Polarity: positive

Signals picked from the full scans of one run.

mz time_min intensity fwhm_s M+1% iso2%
893.552 8.25 4.2e3 13 - -
354.284 8.26 8.5e3 53 - -
230.144 8.26 3.7e3 3 - -
359.239 8.27 7.9e3 34 - -
460.271 8.28 3.5e3 21 - -
136.021 8.28 6.6e3 170 - -
772.590 8.28 3.9e3 3 - -
437.193 8.28 3.6e3 26 - -
568.564 8.29 3.5e3 4 35 -
336.326 8.30 6.3e3 3 23 -
399.249 8.30 3.8e3 14 - -
428.334 8.30 9.3e3 24 - -
568.425 8.31 1.2e4 3 42 11
163.097 8.31 4.3e3 85 - -
472.361 8.31 8.1e3 14 - -
516.384 8.31 5.3e3 18 - -
610.577 8.31 5.1e3 3 37 -
230.141 8.32 4.1e3 5 - -
384.310 8.32 3.7e3 22 - -
220.026 8.34 5.1e3 3 - -
162.102 8.34 4.8e3 117 - -
229.139 8.35 1.2e4 21 - -
220.023 8.35 6.0e3 3 - -
247.163 8.35 5.8e3 7 - -
341.305 8.37 1.4e4 3 19 -
312.090 8.37 6.4e3 4 20 -
812.605 8.37 4.1e3 7 - -
425.213 8.38 1.3e4 61 23 -
149.082 8.38 6.3e3 51 - -
788.607 8.38 6.2e3 3 - -
371.100 8.39 6.3e3 3 - -
633.148 8.39 1.3e4 3 49 41
229.142 8.39 1.1e4 4 - -
355.068 8.39 6.3e3 3 35 -
248.055 8.39 5.3e3 38 - -
757.555 8.39 4.2e3 10 - -
794.596 8.40 4.2e3 10 35 -
236.070 8.42 7.3e3 15 - -
472.364 8.42 6.8e3 3 - -
230.138 8.42 4.1e3 1 - -
